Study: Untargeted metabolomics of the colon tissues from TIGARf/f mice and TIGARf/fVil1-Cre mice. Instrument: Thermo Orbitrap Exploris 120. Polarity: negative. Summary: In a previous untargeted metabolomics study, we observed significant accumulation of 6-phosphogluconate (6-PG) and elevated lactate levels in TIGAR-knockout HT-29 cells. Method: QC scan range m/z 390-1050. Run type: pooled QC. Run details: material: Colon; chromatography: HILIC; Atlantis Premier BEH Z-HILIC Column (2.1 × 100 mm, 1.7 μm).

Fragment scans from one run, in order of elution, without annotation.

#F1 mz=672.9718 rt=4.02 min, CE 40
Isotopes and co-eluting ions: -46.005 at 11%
Small (0-10%) at m/z 59.0143 / 124.0077 / 246.9813 / 382.1162 / 541.6097 / 642.6392.
Large (30-100%) at m/z 201.0713 / 202.0788 / 203.0874.

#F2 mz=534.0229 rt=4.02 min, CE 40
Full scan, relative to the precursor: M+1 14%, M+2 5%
Small (0-10%) at m/z 99.9034 / 171.0549 / 202.9770 / 448.6975.
Medium (10-30%) at m/z 206.0113.
Large (30-100%) at m/z 124.0075 / 201.0715 / 202.0788 / 203.0869.

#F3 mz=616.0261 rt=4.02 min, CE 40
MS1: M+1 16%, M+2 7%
Small (0-10%) at m/z 53.0789 / 55.0105 / 94.9758 / 141.0180 / 202.9777 / 203.0522 / 206.0110 / 486.5507.
Medium (10-30%) at m/z 124.0073.
Large (30-100%) at m/z 201.0715 / 202.0788 / 203.0872.

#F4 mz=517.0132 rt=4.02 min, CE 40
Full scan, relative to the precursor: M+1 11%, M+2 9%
Small (0-10%) at m/z 78.0174 / 206.0110.
Medium (10-30%) at m/z 271.0055.
Large (30-100%) at m/z 124.0075 / 201.0714 / 202.0788 / 203.0872.

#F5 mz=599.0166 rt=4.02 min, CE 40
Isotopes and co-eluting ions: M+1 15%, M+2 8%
Small (0-10%) at m/z 71.0256 / 130.8544 / 202.0587 / 202.9785 / 206.0106 / 279.9559 / 317.2017.
Medium (10-30%) at m/z 271.0042.
Large (30-100%) at m/z 124.0074 / 201.0713 / 202.0788 / 203.0872.

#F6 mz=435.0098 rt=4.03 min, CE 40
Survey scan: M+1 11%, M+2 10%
Small (0-10%) at m/z 102.0320 / 202.0567 / 203.0518 / 271.0062.
Large (30-100%) at m/z 124.0076 / 201.0719 / 202.0788 / 203.0873.

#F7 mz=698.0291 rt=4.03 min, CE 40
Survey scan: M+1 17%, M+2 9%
Small (0-10%) at m/z 124.0076.
Large (30-100%) at m/z 201.0715 / 202.0788 / 203.0871.

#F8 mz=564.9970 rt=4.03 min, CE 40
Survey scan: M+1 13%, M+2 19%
Small (0-10%) at m/z 79.9574 / 201.0715 / 202.0556.
Medium (10-30%) at m/z 202.0788 / 203.0873 / 271.0042.
Large (30-100%) at m/z 124.0074.

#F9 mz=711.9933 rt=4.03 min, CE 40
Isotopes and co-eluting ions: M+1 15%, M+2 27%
Small (0-10%) at m/z 79.9576.
Medium (10-30%) at m/z 201.0717 / 202.0788 / 203.0873.
Large (30-100%) at m/z 124.0076 / 271.0045.

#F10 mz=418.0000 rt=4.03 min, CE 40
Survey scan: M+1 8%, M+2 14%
Small (0-10%) at m/z 79.9574 / 202.0555.
Medium (10-30%) at m/z 201.0716 / 202.0788 / 203.0873 / 271.0042.
Large (30-100%) at m/z 124.0075.

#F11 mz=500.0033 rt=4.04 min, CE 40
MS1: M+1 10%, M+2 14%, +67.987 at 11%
Small (0-10%) at m/z 63.9259 / 79.9577 / 103.8944 / 298.2908.
Medium (10-30%) at m/z 271.0045.
Large (30-100%) at m/z 124.0075 / 201.0711 / 202.0788 / 203.0870.

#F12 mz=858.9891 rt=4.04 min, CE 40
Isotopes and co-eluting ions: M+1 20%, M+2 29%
Small (0-10%) at m/z 79.9577 / 129.8990 / 297.9159 / 341.3864.
Medium (10-30%) at m/z 201.0722 / 271.0043.
Large (30-100%) at m/z 124.0076 / 202.0788 / 203.0872.
